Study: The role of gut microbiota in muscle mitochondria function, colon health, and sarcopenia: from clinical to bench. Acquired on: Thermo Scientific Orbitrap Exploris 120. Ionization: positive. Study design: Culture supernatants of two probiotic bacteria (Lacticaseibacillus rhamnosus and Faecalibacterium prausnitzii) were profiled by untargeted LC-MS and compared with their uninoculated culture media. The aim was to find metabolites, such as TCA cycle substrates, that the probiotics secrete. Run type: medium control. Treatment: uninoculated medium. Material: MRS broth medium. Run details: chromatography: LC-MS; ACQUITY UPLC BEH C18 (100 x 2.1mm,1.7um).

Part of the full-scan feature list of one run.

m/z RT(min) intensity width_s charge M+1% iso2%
587.1 0.69 1.1e7 9 - - -
572.4 0.69 1.0e7 4 - - -
572.0 0.69 1.0e7 8 - - -
94.3 0.69 9.8e6 6 - - -
592.4 0.69 9.2e6 5 1 23 -
800.0 0.69 8.9e6 11 - - -
564.4 0.70 2.9e8 5 1 28 6
648.4 0.70 2.6e8 5 1 35 8
870.6 0.70 1.6e8 10 1 45 7
871.1 0.70 1.4e8 10 1 23 -
586.4 0.70 2.2e7 9 1 29 -
834.5 0.70 1.9e7 10 - - -
569.3 0.70 1.8e7 4 - - -
869.6 0.70 1.3e7 7 - - -
72.0 0.70 1.2e7 5 - - -
799.5 0.70 1.1e7 7 1 43 -
620.4 0.72 1.0e7 3 - - -
870.1 0.72 9.7e6 5 - - -
704.4 0.72 9.0e6 3 - - -
74.1 0.73 1.8e8 3 - - -
170.1 0.73 1.4e7 7 - - -
857.0 0.73 1.1e7 4 - - -
608.4 0.75 2.3e8 7 1 28 7
601.1 0.75 3.7e7 11 1 29 -
601.4 0.75 3.2e7 10 - - -
601.7 0.75 2.0e7 11 - - -
613.3 0.75 1.1e7 7 - - -
692.4 0.76 2.5e8 7 1 34 9
76.9 0.76 1.1e7 6 - - -
355.2 0.77 1.1e7 5 - - -
615.7 0.79 4.0e7 15 1 24 4
184.1 0.79 1.9e7 5 1 19 -
857.6 0.79 1.9e7 11 - - -
856.6 0.79 1.7e7 11 - - -
878.6 0.79 1.3e7 11 - - -
880.1 0.79 1.2e7 13 1 20 -
843.5 0.79 1.0e7 10 - - -
821.5 0.79 1.0e7 6 - - -
652.4 0.80 2.2e8 6 1 32 8
892.6 0.80 1.1e8 12 1 53 -
893.1 0.80 1.1e8 11 1 23 -
914.6 0.80 8.2e7 11 1 55 -
915.1 0.80 8.1e7 12 1 25 -
879.6 0.80 1.5e7 13 1 40 -
879.1 0.80 1.2e7 12 - - -
858.1 0.80 1.2e7 11 - - -
72.5 0.80 9.8e6 6 - - -
736.4 0.81 2.1e8 7 1 36 10
377.2 0.81 7.1e7 7 - - -
199.1 0.81 5.0e7 5 1 9 -
857.1 0.81 1.1e7 9 - - -
81.8 0.81 8.9e6 6 - - -
616.1 0.83 3.5e7 15 1 14 -
377.7 0.83 2.7e7 7 - - -
368.7 0.83 2.1e7 7 1 11 -
901.6 0.83 1.0e7 13 1 53 -
616.4 0.84 2.4e7 15 - - -
348.7 0.86 1.2e7 8 - - -
696.4 0.87 1.5e8 8 1 32 9
780.5 0.88 1.2e8 9 1 37 -
630.7 0.88 4.2e7 13 - - -
630.4 0.88 4.0e7 12 - - -
357.2 0.88 2.6e7 8 - - -
631.1 0.88 2.3e7 12 - - -
357.7 0.88 1.1e7 8 - - -
391.2 0.89 1.1e7 7 - - -
390.7 0.90 2.1e7 9 1 14 -
167.1 0.90 2.0e7 6 1 8 -
276.1 0.90 1.1e7 5 1 15 -
399.2 0.91 1.7e8 8 1 10 -
245.1 0.91 1.3e8 5 1 11 5
399.7 0.91 6.3e7 9 - - -
181.1 0.91 3.1e7 5 1 10 -
195.1 0.91 1.9e7 4 - - -
212.1 0.91 1.7e7 5 - - -
740.5 0.92 7.4e7 7 1 41 8
824.5 0.92 6.1e7 8 - - -
937.1 0.92 4.6e7 12 1 28 -
936.6 0.92 4.3e7 12 1 68 -
959.1 0.92 2.9e7 7 1 25 -
958.6 0.92 2.8e7 8 1 59 -
645.4 0.94 3.7e7 23 - - -
185.1 0.94 2.3e7 5 - - -
235.1 0.95 1.6e8 2 - - -
379.2 0.95 7.8e7 7 1 11 -
379.7 0.95 3.1e7 7 - - -
370.7 0.95 1.8e7 7 - - -
412.7 0.95 1.4e7 11 - - -
421.3 0.96 1.7e8 9 1 13 -
421.8 0.96 6.7e7 9 1 5 -
645.1 0.96 4.0e7 22 1 26 -
825.5 0.96 2.5e7 8 - - -
645.8 0.96 2.3e7 8 - - -
170.1 0.96 1.5e7 4 1 14 -
631.4 0.96 1.1e7 13 - - -
74.1 0.96 9.4e6 9 - - -
83.0 0.99 5.3e7 2 1 4 -
476.3 0.99 3.0e7 2 - - -
111.0 1.00 2.1e8 2 1 7 -
498.3 1.00 1.5e7 3 - - -
235.1 1.04 9.2e8 6 1 12 1
401.3 1.05 7.8e7 11 1 10 -
251.1 1.05 6.7e7 7 1 12 -
401.8 1.05 3.1e7 8 - - -
915.1 1.05 2.7e7 15 - - -
784.5 1.05 2.2e7 13 1 43 -
868.5 1.06 2.6e7 8 1 42 -
285.1 1.07 1.4e7 7 1 21 -
74.1 1.07 1.1e7 21 - - -
443.3 1.08 1.7e8 9 1 13 -
443.8 1.08 7.5e7 9 - - -
659.8 1.08 3.5e7 19 1 25 -
660.4 1.08 2.0e7 19 - - -
212.1 1.14 1.1e7 5 - - -
423.3 1.17 6.1e7 11 1 11 -
423.8 1.17 2.6e7 11 - - -
465.3 1.18 1.2e8 9 1 13 -
465.8 1.18 6.0e7 11 - - -
660.1 1.18 3.2e7 19 - - -
215.1 1.18 1.4e7 5 1 9 -
912.5 1.18 1.3e7 12 1 40 -
828.5 1.18 1.1e7 11 - - -
245.1 1.19 2.0e7 6 1 13 -
237.1 1.25 2.6e7 6 1 12 -
445.3 1.26 3.0e7 12 1 13 -
445.8 1.26 1.3e7 13 - - -
165.1 1.26 1.1e7 7 1 10 -
487.3 1.27 5.3e7 13 1 15 -
487.8 1.27 2.5e7 14 1 9 -
136.1 1.28 4.6e7 7 1 6 -
956.6 1.32 1.1e7 8 1 46 -
104.1 1.36 1.3e7 4 - - -
219.1 1.37 9.3e6 5 1 10 -
137.0 1.41 3.4e7 7 - - -
980.6 1.41 1.3e7 34 - - -
114.1 1.44 3.6e8 5 1 4 -
509.3 1.44 5.5e7 9 1 17 -
227.1 1.44 4.2e7 5 1 7 -
509.8 1.44 2.5e7 9 1 9 -
467.3 1.44 2.1e7 10 1 16 -
421.3 1.44 1.6e7 9 1 11 -
467.8 1.44 1.1e7 9 - - -
268.1 1.48 9.2e8 7 1 10 1
404.1 1.48 1.3e7 5 1 16 -
185.1 1.51 9.0e6 4 - - -
531.3 1.53 3.8e7 10 1 19 -
674.8 1.53 2.6e7 11 - - -
674.4 1.53 2.5e7 14 1 34 -
531.8 1.53 2.0e7 9 - - -
443.3 1.53 1.8e7 12 1 13 -
489.3 1.53 1.6e7 10 1 16 -
981.1 1.53 1.3e7 34 - - -
1003.2 1.54 1.3e7 7 1 25 -
1002.6 1.54 1.3e7 8 1 60 9
279.2 1.55 2.4e7 6 1 15 -
74.1 1.55 9.1e6 21 - - -
675.1 1.57 1.5e7 13 - - -
229.1 1.59 1.0e7 5 - - -
1003.2 1.60 9.0e6 3 - - -
689.8 1.61 1.6e7 17 - - -
235.1 1.67 8.7e7 2 - - -
689.5 1.67 2.4e7 17 - - -
689.1 1.67 2.2e7 18 1 37 -
553.3 1.67 2.2e7 9 1 17 -
465.3 1.67 1.7e7 11 1 16 -
553.8 1.67 1.2e7 9 - - -
235.1 1.70 2.1e8 5 1 12 1
704.1 1.70 2.3e7 17 - - -
704.5 1.70 1.5e7 17 1 4 -
703.8 1.71 2.0e7 17 1 35 5
166.1 1.72 1.1e7 5 1 7 -
575.3 1.75 1.3e7 9 1 22 -
718.8 1.77 2.0e7 11 - - -
245.2 1.78 8.7e7 8 1 14 1
265.2 1.78 5.0e7 4 1 15 -
718.5 1.78 1.9e7 14 1 29 -
719.1 1.78 1.2e7 15 - - -
102.1 1.78 1.0e7 30 - - -
733.8 1.79 1.0e7 14 - - -
261.1 1.80 3.5e7 5 1 11 4
733.5 1.82 1.5e7 14 - - -
733.1 1.82 1.3e7 14 1 41 -
195.1 1.83 1.5e7 3 1 13 -
290.1 1.83 1.3e7 7 1 12 -
318.2 1.83 9.0e6 4 1 18 -
748.5 1.83 8.7e6 13 - - -
112.0 1.84 1.3e7 4 1 4 -
301.1 1.85 2.0e7 5 1 15 -
748.2 1.85 1.1e7 15 - - -
251.1 1.87 8.6e7 5 1 11 -
115.1 1.87 6.3e7 4 1 5 -
747.8 1.87 9.9e6 11 1 38 -
229.1 1.89 1.1e7 3 - - -
228.1 1.89 1.1e7 4 - - -
200.1 1.91 1.2e7 5 - - -
231.2 1.93 1.1e8 2 - - -
231.2 1.97 2.7e8 3 1 12 1
209.1 1.98 6.2e7 5 1 10 -
496.3 1.99 1.1e7 12 1 16 -
518.3 2.03 1.9e7 9 1 17 1
